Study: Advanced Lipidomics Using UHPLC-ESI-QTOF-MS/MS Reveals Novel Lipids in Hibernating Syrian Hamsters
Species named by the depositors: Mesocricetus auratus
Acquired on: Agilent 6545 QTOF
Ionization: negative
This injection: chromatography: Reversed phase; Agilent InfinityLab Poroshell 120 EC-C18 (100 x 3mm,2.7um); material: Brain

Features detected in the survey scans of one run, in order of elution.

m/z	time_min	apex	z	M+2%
488.9693	17.49	4.4e2	-	-
734.9623	17.51	6.4e2	-	-
687.0230	17.51	5.7e2	-	-
814.9882	17.53	1.2e3	-	-
98.9393	17.54	1.8e3	-	-
327.1832	17.54	6.6e2	-	-
185.1540	17.54	6.4e2	-	-
305.0559	17.54	5.2e2	-	-
253.2168	17.56	6.0e2	-	-
224.0222	17.56	5.0e2	-	-
423.2974	17.58	5.9e2	-	-
263.0124	17.58	4.9e2	-	-
828.9789	17.60	4.8e2	-	-
526.9891	17.63	1.0e3	-	-
820.9068	17.63	4.4e2	-	-
130.9432	17.65	5.2e2	-	-
872.9497	17.65	4.9e2	-	-
595.0229	17.65	4.6e2	-	-
566.9919	17.65	4.3e2	-	-
622.9829	17.69	5.7e2	-	-
143.0214	17.69	4.8e2	-	-
120.9233	17.69	4.8e2	-	-
84.0281	17.69	4.6e2	-	-
337.2042	17.70	5.9e2	-	-
306.2176	17.70	5.1e2	-	-
430.0162	17.76	4.6e2	-	-
482.2970	17.77	4.6e2	-	-
446.9805	17.77	4.3e2	-	-
353.2026	17.79	6.1e2	-	-
145.0500	17.79	4.6e2	-	-
359.0305	17.83	2.1e3	-	-
446.9620	17.83	5.2e2	-	-
731.0056	17.83	5.0e2	-	-
900.9439	17.84	5.9e2	-	-
746.9752	17.84	4.5e2	-	-
101.0016	17.86	7.8e2	-	-
312.2980	17.86	5.9e2	-	-
512.0196	17.88	1.1e3	-	-
689.0156	17.88	8.3e2	-	-
715.0182	17.88	7.6e2	-	-
772.9967	17.88	4.6e2	-	-
408.2839	17.88	4.3e2	-	-
93.0342	17.90	6.5e2	-	-
187.0969	17.93	9.2e2	-	-
813.0068	17.93	8.3e2	-	-
852.9997	17.93	6.4e2	-	-
621.4722	17.93	4.7e2	-	-
717.0108	17.95	2.6e3	1	-
757.0206	17.95	2.2e3	-	-
924.9794	17.95	1.4e3	-	-
608.9924	17.95	1.1e3	-	-
880.9964	17.95	7.8e2	-	-
938.9874	17.95	7.0e2	-	-
130.9433	17.95	5.0e2	-	-
804.9343	17.95	4.9e2	-	-
552.0311	17.95	4.4e2	-	-
841.0016	17.97	2.9e3	-	-
923.0046	17.97	2.0e3	1	-
884.9637	17.97	1.2e3	-	-
964.9929	17.97	7.8e2	-	-
430.9873	17.97	5.9e2	-	-
1046.9942	17.97	5.0e2	-	-
93.0453	17.97	4.8e2	-	-
1088.9833	17.97	4.5e2	-	-
306.9958	17.99	1.6e3	-	-
184.8964	17.99	1.5e3	-	-
574.9724	17.99	1.3e3	-	-
1020.0233	17.99	1.2e3	-	-
410.9661	17.99	1.2e3	-	-
635.0076	17.99	1.1e3	-	-
492.9681	17.99	1.1e3	-	-
698.9626	17.99	9.9e2	-	-
388.9988	17.99	7.2e2	-	-
1039.9246	17.99	5.3e2	-	-
512.9902	17.99	5.1e2	-	-
554.9780	17.99	4.4e2	-	-
471.0024	18.00	8.7e2	-	-
553.0057	18.00	8.4e2	-	-
348.9833	18.00	4.9e2	-	-
116.9288	18.02	2.6e3	-	-
282.9486	18.02	1.6e3	-	-
187.0140	18.02	1.2e3	-	-
120.9235	18.02	1.1e3	-	-
364.9507	18.02	1.0e3	-	-
87.0452	18.02	9.1e2	-	-
200.9451	18.02	8.8e2	-	-
149.9789	18.02	8.4e2	-	-
528.9579	18.02	6.3e2	-	-
610.9646	18.02	5.9e2	-	-
222.7905	18.02	5.0e2	-	-
85.0076	18.03	3.2e3	-	-
211.0622	18.03	1.2e3	-	-
65.0016	18.03	1.1e3	-	-
84.0115	18.03	8.6e2	-	-
117.0188	18.03	8.4e2	-	-
446.9560	18.03	7.7e2	-	-
145.0497	18.03	4.8e2	-	-
98.9544	18.03	4.3e2	-	-
172.9980	18.04	1.1e3	-	-
131.0347	18.04	7.7e2	-	-
176.8425	18.04	6.7e2	-	-
150.9986	18.04	5.0e2	-	-
172.0011	18.04	4.9e2	-	-
465.3075	18.04	4.3e2	-	-
110.0074	18.05	8.3e2	-	-
114.9984	18.05	5.9e2	-	-
146.9680	18.06	5.0e2	-	-
184.9440	18.07	1.5e3	-	-
816.5753	18.07	4.8e2	-	-
180.8388	18.07	4.5e2	-	-
469.0068	18.09	5.4e2	-	-
244.9117	18.10	5.6e2	-	-
115.0033	18.13	6.1e2	-	-
551.0102	18.13	4.5e2	-	-
512.3529	18.17	4.3e2	-	-
182.9701	18.18	1.2e3	-	-
133.0138	18.18	9.9e2	-	-
185.9448	18.20	4.8e2	-	-
191.0189	18.22	6.2e2	-	-
183.0043	18.27	5.0e2	-	-
120.0390	18.27	4.6e2	-	-
358.2503	18.28	4.5e2	-	-
200.9533	18.30	4.4e2	-	-
328.9838	18.33	4.6e2	-	-
469.0270	18.37	5.9e2	-	-
161.0062	18.39	5.6e2	-	-
427.0170	18.43	4.5e2	-	-
268.9282	18.43	4.6e2	-	-
388.9644	18.49	6.0e2	-	-
121.0292	18.52	6.5e2	-	-
223.0201	18.52	4.8e2	-	-
170.9688	18.53	5.9e2	-	-
187.0963	18.57	5.6e2	-	-
345.0145	18.57	4.5e2	-	-
512.3530	18.58	4.5e2	-	-
146.9660	18.73	4.4e2	-	-
469.0288	18.74	5.1e2	-	-
169.9722	18.78	4.6e2	-	-
87.0452	18.82	5.6e2	-	-
161.0059	18.82	5.2e2	-	-
178.9445	18.86	4.3e2	-	-
